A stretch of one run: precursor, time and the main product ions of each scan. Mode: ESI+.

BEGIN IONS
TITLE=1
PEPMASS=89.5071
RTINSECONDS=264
72.0814 999
61.0292 365
72.0451 91
70.0656 60
END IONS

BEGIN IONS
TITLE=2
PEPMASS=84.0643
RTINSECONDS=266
56.0502 999
END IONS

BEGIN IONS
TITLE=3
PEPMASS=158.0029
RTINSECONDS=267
125.0026 999
97.0079 668
106.9922 524
78.9976 250
148.0184 134
130.0081 106
120.0239 68
56.9655 66
112.1124 44
112.0758 35
158.0027 20
END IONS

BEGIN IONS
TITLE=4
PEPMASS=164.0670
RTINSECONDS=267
100.0247 999
141.0247 383
118.0348 240
123.0404 206
106.0371 184
82.0142 181
105.0336 65
56.9657 49
140.0297 36
140.9819 34
141.0507 34
84.9602 22
120.1020 21
117.9661 21
118.0657 20
END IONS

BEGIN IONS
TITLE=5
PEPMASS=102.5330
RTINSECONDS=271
56.9655 999
79.0183 401
88.0235 190
70.0132 114
END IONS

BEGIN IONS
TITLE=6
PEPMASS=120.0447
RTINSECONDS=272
102.0917 999
120.0446 200
97.0079 79
92.0500 53
106.0388 45
END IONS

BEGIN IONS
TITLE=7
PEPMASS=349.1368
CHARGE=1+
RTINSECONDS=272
349.1353 999
319.1264 125
69.0705 74
116.9870 67
299.2158 66
56.9812 58
279.8849 58
55.9953 46
END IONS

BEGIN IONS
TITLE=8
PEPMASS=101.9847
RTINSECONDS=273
56.9655 999
79.0184 523
88.0235 207
70.0131 155
END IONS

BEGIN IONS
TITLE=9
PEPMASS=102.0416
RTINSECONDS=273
56.9655 999
79.0184 474
88.0236 229
70.0132 145
END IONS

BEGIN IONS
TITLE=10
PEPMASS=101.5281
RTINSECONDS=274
56.9655 999
79.0183 509
70.0131 169
88.0235 161
END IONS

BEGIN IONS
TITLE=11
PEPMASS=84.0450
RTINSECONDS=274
84.0449 999
56.0502 200
END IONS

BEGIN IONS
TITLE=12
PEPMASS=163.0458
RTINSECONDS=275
140.0298 999
163.0458 524
105.0338 403
139.9821 277
116.9663 144
80.9457 98
122.0192 71
138.0341 70
84.9601 40
107.0856 32
98.9561 31
END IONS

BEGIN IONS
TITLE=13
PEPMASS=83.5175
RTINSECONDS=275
56.0502 999
72.8621 245
55.4556 222
57.7991 196
END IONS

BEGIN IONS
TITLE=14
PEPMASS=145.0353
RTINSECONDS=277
122.0194 999
145.0351 112
97.0080 102
78.9976 66
60.9872 58
104.0089 47
121.9663 36
84.9603 21
END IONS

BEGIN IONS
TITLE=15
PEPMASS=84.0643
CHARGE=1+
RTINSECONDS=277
56.0502 999
END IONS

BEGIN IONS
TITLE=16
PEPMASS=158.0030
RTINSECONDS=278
125.0025 999
97.0080 673
106.9922 599
78.9975 224
148.0184 116
130.0081 99
56.9655 68
120.0237 64
112.1124 51
70.9255 47
112.0759 40
115.0472 23
70.0659 22
158.0031 21
END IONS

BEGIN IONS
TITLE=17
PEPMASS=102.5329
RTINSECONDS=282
56.9655 999
79.0184 440
88.0236 210
70.0130 106
END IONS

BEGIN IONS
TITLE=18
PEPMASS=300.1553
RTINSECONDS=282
268.0535 999
159.0426 436
209.0561 63
84.9601 62
237.0861 59
283.1271 47
276.9034 41
247.1357 40
230.9285 40
300.1537 38
94.1198 36
END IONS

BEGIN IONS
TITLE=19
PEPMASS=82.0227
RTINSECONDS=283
56.9655 999
67.5105 164
76.5157 108
70.2115 99
70.2076 59
79.0184 49
58.5053 31
END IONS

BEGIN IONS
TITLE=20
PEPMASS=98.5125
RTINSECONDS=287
56.9655 999
END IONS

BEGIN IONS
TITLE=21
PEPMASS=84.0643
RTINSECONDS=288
56.0502 999
END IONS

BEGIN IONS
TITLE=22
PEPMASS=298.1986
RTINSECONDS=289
81.0190 999
94.0266 421
221.1747 394
236.1615 287
178.1202 171
298.1960 169
232.9275 161
164.1043 115
84.9601 114
108.0419 109
136.0733 105
192.1356 104
158.9276 88
150.0884 74
176.9374 48
122.0575 45
233.9311 43
250.9378 41
204.9326 27
251.9413 24
260.9136 23
85.9633 23
127.0238 23
113.0084 22
END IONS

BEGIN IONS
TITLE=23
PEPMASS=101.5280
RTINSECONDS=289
56.9655 999
79.0183 495
88.0235 166
70.0131 164
END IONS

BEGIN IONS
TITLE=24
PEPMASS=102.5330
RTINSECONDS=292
56.9655 999
79.0184 427
88.0235 175
70.0132 96
END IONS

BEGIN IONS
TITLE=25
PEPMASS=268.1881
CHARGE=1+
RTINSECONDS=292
268.1869 999
250.1773 432
244.9348 106
234.9510 104
230.9318 30
84.9602 28
56.9654 25
157.9898 19
127.8377 18
76.9166 17
END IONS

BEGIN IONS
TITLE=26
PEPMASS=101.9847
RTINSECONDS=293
56.9655 999
79.0184 440
88.0236 218
70.0132 145
END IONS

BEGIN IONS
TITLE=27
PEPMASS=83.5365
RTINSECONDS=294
56.0502 999
71.6655 406
59.0072 195
71.4435 183
END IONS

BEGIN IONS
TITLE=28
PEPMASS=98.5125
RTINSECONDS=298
56.9655 999
END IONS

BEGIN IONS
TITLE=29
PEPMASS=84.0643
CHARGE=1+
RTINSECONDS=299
56.0502 999
57.0707 39
END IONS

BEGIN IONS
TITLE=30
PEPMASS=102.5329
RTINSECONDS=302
56.9655 999
79.0184 353
88.0234 181
70.0132 132
END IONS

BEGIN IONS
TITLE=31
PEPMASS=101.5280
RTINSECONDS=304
56.9655 999
79.0183 504
88.0235 168
70.0131 158
59.0610 20
END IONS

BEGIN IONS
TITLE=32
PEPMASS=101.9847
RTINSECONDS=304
56.9655 999
79.0184 505
88.0235 211
70.0131 139
END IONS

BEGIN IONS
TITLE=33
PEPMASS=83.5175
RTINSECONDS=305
56.0504 999
71.7668 616
71.7635 595
54.6152 502
END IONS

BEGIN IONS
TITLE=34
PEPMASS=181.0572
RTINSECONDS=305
98.9756 999
116.9860 972
56.9655 599
134.9965 594
140.0018 197
111.9684 187
158.0124 186
84.9600 112
97.9919 75
153.0070 39
129.9789 37
139.9631 35
121.1013 33
70.9424 27
163.1109 27
181.0573 26
55.0550 21
140.0681 20
END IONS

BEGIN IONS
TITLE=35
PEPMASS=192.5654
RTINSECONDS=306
130.0099 999
121.0046 561
153.0256 295
56.9655 280
144.0196 231
139.0151 166
149.0235 112
111.9992 93
167.0412 79
107.0073 71
158.0415 58
142.0193 51
133.0142 43
116.0126 35
103.0068 35
133.0648 32
97.9915 30
93.9885 28
177.0544 26
179.0006 24
181.0566 23
135.0202 21
102.9938 20
END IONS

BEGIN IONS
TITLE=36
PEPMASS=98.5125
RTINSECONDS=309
56.9655 999
END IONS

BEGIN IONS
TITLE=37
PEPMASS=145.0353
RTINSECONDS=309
122.0193 999
145.0351 152
97.0079 117
78.9975 69
121.9662 60
104.0087 42
60.9871 41
62.9297 23
END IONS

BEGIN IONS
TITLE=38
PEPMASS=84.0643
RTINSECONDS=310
56.0502 999
70.9468 154
69.0578 39
END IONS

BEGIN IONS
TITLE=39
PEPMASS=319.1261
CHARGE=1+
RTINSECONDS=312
319.1263 999
56.9654 91
103.0071 71
69.0707 58
81.0703 56
273.2205 52
275.7175 50
94.9397 49
143.0593 45
99.0872 45
66.0078 37
END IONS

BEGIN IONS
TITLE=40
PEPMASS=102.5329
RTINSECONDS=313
56.9655 999
79.0183 363
88.0235 147
70.0132 105
END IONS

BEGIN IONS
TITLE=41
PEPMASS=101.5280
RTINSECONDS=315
56.9655 999
79.0183 508
88.0235 174
70.0131 169
59.0610 22
END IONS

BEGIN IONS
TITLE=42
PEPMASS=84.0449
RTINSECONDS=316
84.0448 999
56.0502 194
END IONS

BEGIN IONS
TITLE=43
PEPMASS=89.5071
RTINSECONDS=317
72.0813 999
61.0292 322
72.0450 117
86.0237 56
END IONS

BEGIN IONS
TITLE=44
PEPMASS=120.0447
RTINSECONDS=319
102.0916 999
92.0499 128
120.0446 99
103.0544 84
51.0026 60
END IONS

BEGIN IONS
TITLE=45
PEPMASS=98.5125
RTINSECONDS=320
56.9655 999
END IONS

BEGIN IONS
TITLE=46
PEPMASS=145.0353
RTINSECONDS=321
122.0194 999
145.0352 159
97.0079 100
121.9662 63
78.9976 60
60.9872 41
104.0090 36
62.9298 28
140.0297 21
END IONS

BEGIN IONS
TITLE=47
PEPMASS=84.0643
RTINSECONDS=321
56.0502 999
70.9134 77
70.9172 74
63.9588 37
END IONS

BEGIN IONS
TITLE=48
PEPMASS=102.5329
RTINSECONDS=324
56.9655 999
79.0184 436
88.0236 179
70.0131 157
END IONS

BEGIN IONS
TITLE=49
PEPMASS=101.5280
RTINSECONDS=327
56.9655 999
79.0183 501
88.0235 162
70.0131 161
59.0610 25
END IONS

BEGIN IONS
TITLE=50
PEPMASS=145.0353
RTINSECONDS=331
122.0193 999
145.0351 177
97.0079 120
121.9662 84
78.9975 65
104.0089 39
60.9871 39
62.9297 32
140.0296 22
120.0235 21
END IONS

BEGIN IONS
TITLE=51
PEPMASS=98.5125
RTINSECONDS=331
56.9655 999
70.9904 24
END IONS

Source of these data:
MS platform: Q Exactive Plus
Run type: pooled QC
Method: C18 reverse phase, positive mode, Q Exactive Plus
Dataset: Universtiy of Oklahoma USA soils 2019
